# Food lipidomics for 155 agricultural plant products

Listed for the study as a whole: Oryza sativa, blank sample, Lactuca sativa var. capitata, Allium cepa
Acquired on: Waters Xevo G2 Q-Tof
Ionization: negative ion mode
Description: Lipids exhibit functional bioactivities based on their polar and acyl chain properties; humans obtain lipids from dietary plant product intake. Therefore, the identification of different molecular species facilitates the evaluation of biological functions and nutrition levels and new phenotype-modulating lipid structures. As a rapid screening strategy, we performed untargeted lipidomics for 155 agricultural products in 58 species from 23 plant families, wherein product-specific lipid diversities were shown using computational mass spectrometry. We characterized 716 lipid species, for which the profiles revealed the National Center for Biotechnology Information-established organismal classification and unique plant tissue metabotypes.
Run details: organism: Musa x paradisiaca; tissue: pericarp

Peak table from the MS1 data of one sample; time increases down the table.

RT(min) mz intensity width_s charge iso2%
1.20 199.807 6.1e2 4 - -
1.20 195.811 8.0e2 6 - -
1.20 341.049 3.2e2 3 - -
1.21 320.718 4.1e2 3 - -
1.21 305.937 2.7e2 1 - -
1.21 144.886 2.7e2 2 - -
1.21 318.714 2.4e2 4 - -
1.21 259.814 2.1e2 3 - -
1.22 263.894 4.5e2 2 - -
1.22 721.362 6.6e2 6 - -
1.22 297.865 3.7e2 3 - -
1.22 164.837 3.6e2 2 - -
1.23 178.979 3.3e2 2 - -
1.23 223.839 2.9e2 2 - -
1.23 162.839 4.0e2 8 - -
1.24 148.050 2.3e2 3 - -
1.24 115.005 1.9e2 3 - -
1.24 299.864 3.8e2 5 - -
1.24 353.194 3.5e2 2 - -
1.24 311.165 6.9e2 1 - -
1.25 320.715 4.9e2 4 - -
1.25 675.342 3.3e2 2 - -
1.25 144.878 6.0e2 2 - -
1.25 199.801 4.7e2 1 - -
1.25 322.712 3.7e2 4 - -
1.26 722.366 2.2e2 2 - -
1.26 261.894 4.7e2 7 - -
1.26 206.971 3.3e2 5 - -
1.26 158.974 2.3e2 1 - -
1.26 189.857 2.0e2 2 - -
1.26 137.010 2.0e2 2 - -
1.27 562.324 3.9e2 3 - -
1.27 312.177 2.8e2 2 - -
1.27 144.883 4.2e2 5 - -
1.27 257.815 3.3e2 2 - -
1.27 121.041 2.3e2 3 - -
1.27 318.720 1.9e2 2 - -
1.28 160.843 5.7e2 7 - -
1.28 223.842 4.1e2 6 - -
1.28 299.869 3.5e2 2 - -
1.29 675.356 3.3e2 6 - -
1.29 143.865 3.3e2 1 - -
1.30 206.977 1.9e2 3 - -
1.31 297.871 2.9e2 2 - -
1.31 312.165 2.8e2 2 - -
1.31 158.977 2.3e2 3 - -
1.31 168.891 2.1e2 5 - -
1.31 100.936 6.0e2 3 - -
1.32 178.980 3.7e2 4 - -
1.32 324.719 2.5e2 3 - -
1.32 257.818 6.2e2 7 - -
1.33 341.905 5.5e2 2 - -
1.33 141.871 2.7e2 5 - -
1.33 182.838 2.2e2 3 - -
1.34 299.864 7.9e2 3 - -
1.34 263.887 5.0e2 1 - -
1.34 259.818 2.8e2 1 - -
1.34 324.708 2.6e2 3 - -
1.34 341.044 2.2e2 4 - -
1.34 221.898 2.6e2 2 - -
1.35 322.721 5.4e2 2 - -
1.35 162.842 5.2e2 2 - -
1.35 318.723 2.2e2 3 - -
1.36 107.025 3.0e2 4 - -
1.36 133.011 3.3e2 3 - -
1.36 210.947 3.8e2 3 - -
1.36 132.870 3.1e2 4 - -
1.37 322.715 5.3e2 6 - -
1.37 158.978 2.8e2 2 - -
1.38 303.940 4.2e2 4 - -
1.38 299.872 3.2e2 2 - -
1.38 178.983 2.9e2 1 - -
1.38 222.835 2.2e2 3 - -
1.39 199.808 6.1e2 5 - -
1.39 199.804 4.2e2 5 - -
1.40 189.860 2.8e2 2 - -
1.40 137.036 2.0e2 3 - -
1.40 162.838 4.9e2 10 - -
1.40 178.972 4.2e2 2 - -
1.41 223.837 3.3e2 2 - -
1.42 320.721 3.7e2 2 - -
1.42 259.821 3.3e2 2 - -
1.42 324.713 2.7e2 5 - -
1.42 201.800 2.1e2 2 - -
1.43 182.837 4.5e2 2 - -
1.43 320.714 5.8e2 3 - -
1.43 305.937 1.9e2 2 - -
1.44 475.263 2.9e2 2 - -
1.44 187.861 4.1e2 3 - -
1.44 106.039 2.8e2 1 - -
1.44 341.051 2.7e2 2 - -
1.44 141.872 1.9e2 2 - -
1.45 210.950 3.5e2 1 - -
1.45 223.841 2.6e2 4 - -
1.46 563.323 4.5e2 3 - -
1.46 142.879 2.5e2 2 - -
1.47 144.883 3.4e2 3 - -
1.47 259.812 3.2e2 2 - -
1.47 122.037 3.0e2 2 - -
1.47 133.016 1.8e2 2 - -
1.47 324.719 2.3e2 3 - -
1.48 205.841 2.8e2 1 - -
1.49 549.281 6.9e2 4 - -
1.49 125.875 3.0e2 2 - -
1.49 305.930 3.7e2 3 - -
1.50 638.173 3.4e2 3 - -
1.50 101.932 3.3e2 2 - -
1.50 576.308 7.0e2 3 - -
1.50 132.869 2.8e2 1 - -
1.50 327.181 2.4e2 2 - -
1.50 201.803 1.9e2 5 - -
1.51 158.974 6.1e2 2 - -
1.51 674.147 2.7e2 2 - -
1.51 326.190 2.2e2 2 - -
1.51 119.025 2.0e2 3 - -
1.51 121.041 2.0e2 2 - -
1.51 318.718 3.9e2 3 - -
1.52 144.924 3.4e2 1 - -
1.52 513.306 6.9e2 3 - -
1.52 324.714 2.9e2 2 - -
1.52 141.863 1.8e2 3 - -
1.52 265.880 1.8e2 1 - -
1.53 162.835 5.1e2 3 - -
1.53 551.278 4.1e2 3 - -
1.53 187.861 4.0e2 2 - -
1.53 713.358 1.8e2 1 - -
1.53 100.933 7.1e2 5 - -
1.53 562.324 5.0e2 2 - -
1.53 178.975 2.4e2 2 - -
1.54 133.012 3.6e2 2 - -
1.54 255.822 7.9e2 5 - -
1.54 341.048 3.2e2 3 - -
1.54 399.929 2.3e2 2 - -
1.55 263.895 2.9e2 1 - -
1.55 141.868 2.1e2 6 - -
1.55 107.024 1.9e2 1 - -
1.56 133.040 2.8e2 2 - -
1.56 297.875 3.3e2 1 - -
1.57 483.265 3.7e2 2 - -
1.57 144.922 2.0e2 3 - -
1.57 320.719 4.2e2 8 - -
1.58 513.313 2.6e2 2 - -
1.58 164.840 2.9e2 2 - -
1.58 130.042 2.7e2 3 - -
1.58 205.839 1.9e2 3 - -
1.58 187.859 4.4e2 3 - -
1.58 297.871 4.4e2 1 - -
1.59 572.300 4.0e2 2 - -
1.59 182.837 2.3e2 3 - -
1.59 133.017 2.1e2 1 - -
1.60 119.026 3.2e2 2 - -
1.60 146.939 2.6e2 1 - -
1.61 252.994 3.0e2 2 - -
1.61 142.883 3.7e2 5 - -
1.61 299.005 2.9e2 3 - -
1.61 299.871 2.6e2 2 - -
1.61 261.890 6.2e2 6 - -
1.61 483.275 5.5e2 3 - -
1.61 144.881 4.7e2 3 - -
1.62 255.821 5.9e2 5 - -
1.62 160.842 5.5e2 9 - -
1.62 133.013 3.2e2 4 - -
1.62 223.839 6.4e2 2 - -
1.62 201.799 4.0e2 2 - -
1.63 477.285 8.1e2 2 - -
1.63 137.010 2.3e2 1 - -
1.63 158.975 3.0e2 3 - -
1.63 571.291 2.6e2 2 - -
1.63 187.862 2.9e2 3 - -
1.64 242.081 3.1e2 2 - -
1.64 164.836 3.0e2 2 - -
1.64 341.914 2.6e2 3 - -
1.64 299.863 2.3e2 2 - -
1.64 134.038 2.2e2 2 - -
1.65 182.839 5.6e2 2 - -
1.65 206.974 2.1e2 1 - -
1.65 210.950 3.6e2 3 - -
1.65 297.875 3.4e2 2 - -
1.65 142.884 2.3e2 2 - -
1.66 263.892 5.2e2 3 - -
1.66 106.042 4.1e2 1 - -
1.66 125.875 3.1e2 4 - -
1.66 478.284 2.7e2 4 - -
1.66 123.055 2.5e2 2 - -
1.66 199.804 4.9e2 4 - -
1.67 134.894 3.3e2 2 - -
1.67 261.893 5.2e2 2 - -
1.68 217.850 2.7e2 1 - -
1.68 438.263 3.3e2 4 - -
1.68 106.038 2.3e2 1 - -
1.69 162.841 6.0e2 2 - -
1.69 320.717 5.6e2 3 - -
1.69 107.023 3.5e2 2 - -
1.71 299.868 6.0e2 1 - -
1.71 162.838 5.3e2 2 - -
1.71 125.870 3.5e2 2 - -
1.71 252.997 2.2e2 2 - -
1.71 146.967 2.0e2 2 - -
1.72 109.041 6.5e2 1 - -
1.72 144.877 5.4e2 9 - -
